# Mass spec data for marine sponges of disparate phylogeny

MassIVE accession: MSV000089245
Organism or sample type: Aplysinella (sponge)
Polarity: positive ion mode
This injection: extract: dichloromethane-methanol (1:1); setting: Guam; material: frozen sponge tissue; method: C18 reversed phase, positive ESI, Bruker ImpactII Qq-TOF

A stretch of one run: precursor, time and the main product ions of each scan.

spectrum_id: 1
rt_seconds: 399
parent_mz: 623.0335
masses: [393.9712,475.9958,477.9890,540.0077,558.0181,623.0320]
heights: [3600,3079,4129,7512,2579,9999]

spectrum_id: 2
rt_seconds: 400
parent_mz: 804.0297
masses: [95.0607,97.0764,123.0553,124.0604,140.0819,141.0889,330.9746,332.9742,802.0334,804.0326]
heights: [456,1121,4821,527,9999,2534,754,560,571,1391]

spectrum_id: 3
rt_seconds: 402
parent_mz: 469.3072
masses: [93.0707,134.0952,152.1069,303.2066,304.2094,305.2222,451.2940,469.3060]
heights: [369,404,797,1826,358,386,403,9999]

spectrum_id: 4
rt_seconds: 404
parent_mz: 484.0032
masses: [88.0399,133.9728,134.0270,135.0300,136.0232,346.9692,348.9680]
heights: [1523,517,9999,500,507,1576,1883]

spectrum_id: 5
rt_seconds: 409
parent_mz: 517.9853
masses: [162.0224,515.9874,517.9857]
heights: [379,8661,9999]

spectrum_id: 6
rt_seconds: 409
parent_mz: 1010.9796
masses: [515.9869,516.9901,517.9850,518.9883,519.9828]
heights: [9696,1961,9999,1670,762]

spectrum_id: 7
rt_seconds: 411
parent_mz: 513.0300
masses: [77.0061,116.0347,162.0216,163.0244,164.0174]
heights: [929,720,9999,596,586]

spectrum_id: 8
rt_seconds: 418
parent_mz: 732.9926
masses: [184.0723,296.0028,297.0070,298.0172,299.0209,300.0162,301.0197,502.0194,504.0174,730.9958,732.9924]
heights: [1033,1734,490,9999,1703,9106,902,488,648,1527,3940]

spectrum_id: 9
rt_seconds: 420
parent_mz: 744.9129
masses: [77.0059,184.9593,186.9570,284.9869,286.9845,330.9748,331.9780,332.9727,333.9760,410.9319,412.9297,662.9585,664.9562,665.9598,666.9548]
heights: [5644,624,487,580,490,9999,1098,9662,1086,2658,2553,992,2553,557,1241]

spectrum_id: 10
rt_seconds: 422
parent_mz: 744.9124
masses: [77.0059,184.9593,284.9868,286.9848,330.9747,331.9778,332.9724,333.9761,410.9317,412.9294,662.9580,664.9555,665.9598,666.9539]
heights: [6694,486,627,580,9999,1283,9608,996,2556,2856,1027,2483,587,1201]

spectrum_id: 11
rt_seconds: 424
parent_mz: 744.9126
masses: [77.0059,284.9864,286.9846,330.9746,331.9780,332.9726,333.9758,410.9312,412.9293,662.9578,664.9554,665.9596,666.9542]
heights: [4592,639,466,9999,1177,9320,1056,2798,2942,1037,2722,677,1477]

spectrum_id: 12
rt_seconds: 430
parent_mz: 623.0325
masses: [125.9922,289.9433,331.9529,351.9612,393.9707,413.9778,415.9739,455.9883,475.9943,477.9901,540.0068,541.0079,558.0173,623.0326]
heights: [946,1070,1618,1461,3109,1904,1327,2533,2636,3709,7918,1138,2964,9999]

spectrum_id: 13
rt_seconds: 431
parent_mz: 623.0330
masses: [289.9429,331.9553,351.9620,393.9701,413.9788,415.9736,455.9872,475.9952,477.9898,540.0062,541.0084,558.0182,623.0322]
heights: [1360,1342,1132,3448,2119,1546,2365,2704,3454,7838,986,2971,9999]

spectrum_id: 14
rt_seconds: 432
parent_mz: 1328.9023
masses: [330.9748,331.9782,332.9727,333.9761,662.9585,663.9622,664.9559,665.9593,666.9543,667.9573]
heights: [9999,1329,9833,1282,1581,493,4021,925,2081,414]

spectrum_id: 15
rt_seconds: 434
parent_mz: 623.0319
masses: [125.9912,289.9429,331.9538,351.9603,393.9709,413.9759,415.9728,455.9876,457.9849,475.9939,477.9885,540.0059,558.0171,623.0324]
heights: [909,1148,1344,1168,2969,2082,1675,2298,896,2583,3864,7827,3438,9999]

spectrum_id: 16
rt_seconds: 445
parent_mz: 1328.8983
masses: [104.0166,160.9836,162.0043,184.9594,186.9575,189.0148,205.0102,330.9748,331.9777,332.9724,333.9760,460.9948,462.9937,662.9572,663.9604,664.9551,665.9587,666.9542,667.9556]
heights: [1081,579,850,4582,4143,1538,643,9999,1317,9516,1020,1020,1084,3381,942,7450,1780,3530,813]

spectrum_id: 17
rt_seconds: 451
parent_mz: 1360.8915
masses: [330.9740,331.9776,332.9723,333.9745,346.9690,347.9716,348.9667,349.9697,678.9516,679.9545,680.9494,681.9525,682.9477,683.9498]
heights: [9359,1317,8520,1180,9106,1126,9999,1226,3484,1053,7968,2095,4399,948]

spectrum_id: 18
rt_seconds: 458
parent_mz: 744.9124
masses: [77.0061,184.0735,286.9834,330.9749,331.9786,332.9736,333.9756,410.9315,412.9303,662.9564,664.9564,665.9587,666.9548]
heights: [4101,667,515,9999,862,8144,864,2359,2673,903,2553,562,1172]

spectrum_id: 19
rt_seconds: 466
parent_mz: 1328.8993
masses: [330.9742,331.9771,332.9720,333.9752,662.9570,663.9595,664.9547,665.9579,666.9533,667.9560]
heights: [9999,1268,9477,1097,2077,547,4482,1158,2345,530]

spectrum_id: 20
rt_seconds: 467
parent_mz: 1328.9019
masses: [330.9744,331.9774,332.9723,333.9753,662.9582,663.9616,664.9559,665.9587,666.9542,667.9572]
heights: [9999,1233,9428,1136,2020,588,4448,1096,2330,501]

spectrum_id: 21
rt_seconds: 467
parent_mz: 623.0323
masses: [125.9919,289.9427,331.9541,351.9587,393.9692,413.9770,415.9726,455.9866,475.9942,477.9893,540.0064,558.0173,623.0323]
heights: [1387,1450,1747,1642,3252,1652,1943,2519,2625,4487,9076,3303,9999]

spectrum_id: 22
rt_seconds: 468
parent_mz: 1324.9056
masses: [330.9742,331.9772,332.9723,333.9752,662.9571,663.9607,664.9556,665.9583,666.9533]
heights: [9999,997,5258,492,2502,530,3393,588,731]

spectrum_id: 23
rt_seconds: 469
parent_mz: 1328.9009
masses: [330.9744,331.9775,332.9723,333.9756,662.9576,663.9615,664.9556,665.9590,666.9537,667.9566]
heights: [9999,1246,9218,1053,1902,546,4260,1033,2219,462]

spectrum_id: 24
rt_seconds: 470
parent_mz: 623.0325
masses: [331.9546,393.9715,413.9790,415.9735,455.9872,475.9942,477.9872,540.0072,558.0163,623.0333]
heights: [2228,3296,2298,1697,2813,3117,4088,8737,3781,9999]

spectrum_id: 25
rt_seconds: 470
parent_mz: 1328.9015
masses: [330.9747,331.9775,332.9726,333.9758,662.9575,663.9608,664.9557,665.9590,666.9540,667.9572]
heights: [9999,1260,9311,1102,1903,576,4284,1072,2282,479]

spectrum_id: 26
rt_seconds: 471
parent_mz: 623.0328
masses: [331.9532,393.9705,413.9768,415.9719,455.9873,475.9953,477.9897,540.0062,558.0181,623.0323]
heights: [1979,3235,2213,1235,2498,2001,4435,7411,2379,9999]

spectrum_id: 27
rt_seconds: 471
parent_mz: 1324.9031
masses: [330.9745,331.9780,332.9726,333.9758,662.9581,663.9609,664.9557,665.9589,666.9536]
heights: [9999,954,5283,434,2479,590,3425,548,773]

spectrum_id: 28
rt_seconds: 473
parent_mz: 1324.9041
masses: [330.9743,331.9776,332.9723,333.9759,662.9576,663.9605,664.9554,665.9585,666.9537]
heights: [9999,972,5302,432,2551,575,3420,575,771]

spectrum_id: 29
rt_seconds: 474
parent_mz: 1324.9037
masses: [330.9744,331.9775,332.9723,333.9747,662.9575,663.9608,664.9559,665.9595,666.9550]
heights: [9999,907,5346,417,2610,591,3388,596,779]

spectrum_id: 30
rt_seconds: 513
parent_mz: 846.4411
masses: [119.0854,120.0887,129.0543,135.0803,147.0651,281.1381,415.2113,416.2154,432.2382,433.2415,437.1934,438.1969]
heights: [9999,972,426,3628,561,1189,8525,2259,4055,1116,3320,954]

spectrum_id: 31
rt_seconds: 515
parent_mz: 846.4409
masses: [119.0854,120.0889,129.0544,135.0802,147.0649,281.1382,415.2114,416.2150,432.2378,433.2413,437.1930,438.1969]
heights: [9999,955,541,3361,606,1179,8359,2125,4602,1146,3576,898]

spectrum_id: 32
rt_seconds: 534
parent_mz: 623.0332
masses: [331.9540,393.9698,477.9885,540.0061,558.0175,623.0335]
heights: [3624,4517,5776,9586,3230,9999]

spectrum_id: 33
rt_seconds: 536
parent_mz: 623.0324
masses: [393.9690,455.9897,475.9928,477.9905,540.0068,623.0317]
heights: [2856,2619,2636,4119,7148,9999]

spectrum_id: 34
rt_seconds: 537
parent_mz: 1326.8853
masses: [77.0054,104.0162,130.0316,133.9728,147.0218,162.0038,299.0022,301.0009,330.9742,331.9768,332.9723,333.9748,393.9059,395.9061,397.9009,507.9501,509.9469,511.9234,513.9217,539.9228,540.9249,541.9200,542.9236,543.9182,544.9188,761.9331,763.9345,764.9337,765.9316,1324.8892,1326.8876]
heights: [1335,730,1291,658,2663,698,1248,704,9999,1257,9833,1060,771,1304,556,529,842,873,449,2234,563,4609,944,1990,423,464,1023,408,566,471,931]

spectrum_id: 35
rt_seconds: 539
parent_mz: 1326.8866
masses: [77.0056,104.0164,130.0320,133.9728,147.0219,162.0032,299.0022,300.9987,330.9740,331.9766,332.9720,333.9759,393.9075,395.9037,397.9017,509.9440,511.9225,539.9226,541.9200,542.9238,543.9169,761.9360,763.9340,765.9318,1324.8884,1326.8859]
heights: [971,961,1598,448,2702,1042,1178,1124,9999,1039,9594,964,597,1429,459,817,844,1881,4343,1019,1982,455,1343,497,598,1011]

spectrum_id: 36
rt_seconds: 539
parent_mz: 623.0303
masses: [331.9559,393.9726,413.9762,455.9864,475.9921,477.9919,540.0052,558.0168,623.0316]
heights: [2322,2585,2322,2487,2479,3213,7374,2953,9999]

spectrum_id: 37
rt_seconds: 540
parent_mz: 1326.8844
masses: [77.0062,104.0168,130.0318,133.9728,147.0223,162.0031,299.0031,301.0017,330.9742,331.9787,332.9725,333.9753,393.9072,395.9057,397.9038,509.9467,511.9276,513.9207,539.9223,540.9247,541.9205,542.9225,543.9196,544.9212,761.9374,763.9352,765.9309,1324.8882,1326.8922]
heights: [973,779,1586,512,2092,963,948,1041,9999,1485,9804,1116,679,1412,590,579,824,466,2486,566,4648,1101,2076,469,431,1187,615,794,1214]

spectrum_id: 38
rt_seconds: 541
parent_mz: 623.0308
masses: [331.9538,393.9708,475.9926,477.9882,540.0070,558.0142,623.0324]
heights: [2424,2967,3658,3043,7575,3199,9999]

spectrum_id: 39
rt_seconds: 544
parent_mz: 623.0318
masses: [393.9701,475.9914,477.9896,540.0061,558.0159,623.0313]
heights: [2954,3307,4923,7365,2515,9999]

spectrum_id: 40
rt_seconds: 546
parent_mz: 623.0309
masses: [393.9697,477.9893,540.0052,558.0154,623.0314]
heights: [3680,4720,8848,3711,9999]
